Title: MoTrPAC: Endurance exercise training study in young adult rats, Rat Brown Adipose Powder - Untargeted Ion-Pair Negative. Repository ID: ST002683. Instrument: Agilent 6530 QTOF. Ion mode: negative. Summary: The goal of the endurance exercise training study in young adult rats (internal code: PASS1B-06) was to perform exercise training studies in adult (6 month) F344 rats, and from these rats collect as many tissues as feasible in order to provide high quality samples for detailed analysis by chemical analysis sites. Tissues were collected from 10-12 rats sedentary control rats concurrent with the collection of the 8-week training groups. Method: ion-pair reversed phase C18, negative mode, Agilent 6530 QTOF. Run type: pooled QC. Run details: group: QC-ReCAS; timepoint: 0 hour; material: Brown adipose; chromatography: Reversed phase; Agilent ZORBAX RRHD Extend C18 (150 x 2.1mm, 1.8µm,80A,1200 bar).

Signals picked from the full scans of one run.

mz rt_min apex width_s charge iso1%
506.000 6.57 1.8e3 10 - -
416.981 6.59 4.3e3 18 - -
311.015 6.59 3.0e3 9 - -
522.964 6.59 2.7e3 8 - -
364.964 6.59 2.6e3 11 - -
442.964 6.59 2.6e3 7 - -
401.045 6.59 2.5e3 5 - -
476.956 6.59 2.1e3 7 - -
458.921 6.59 2.0e3 7 - -
352.946 6.59 1.9e3 7 - -
484.969 6.59 1.8e3 7 - -
346.296 6.60 5.2e3 27 1 32
276.941 6.60 4.8e3 17 - -
434.948 6.60 3.9e3 11 - -
347.045 6.60 3.8e3 9 - -
445.011 6.60 3.5e3 11 - -
482.977 6.60 3.4e3 8 - -
377.056 6.60 2.6e3 9 - -
577.062 6.60 1.8e3 4 - -
424.001 6.60 1.8e3 28 - -
662.987 6.60 1.8e3 8 - -
358.948 6.62 4.5e3 11 - -
282.957 6.62 4.0e3 11 - -
287.024 6.62 3.3e3 6 - -
200.955 6.62 2.6e3 8 - -
363.010 6.62 2.2e3 11 - -
451.031 6.62 2.2e3 9 - -
404.966 6.62 2.2e3 7 - -
553.074 6.62 2.1e3 4 - -
555.084 6.62 2.1e3 8 - -
527.015 6.62 2.1e3 10 - -
548.994 6.62 2.0e3 4 - -
99.926 6.64 5.3e3 15 - -
283.068 6.64 3.8e3 7 - -
531.092 6.64 3.1e3 7 - -
539.000 6.64 1.9e3 12 - -
574.954 6.64 1.9e3 6 - -
118.927 6.64 1.8e3 23 - -
491.115 6.65 5.7e3 5 - -
117.928 6.65 4.4e3 20 - -
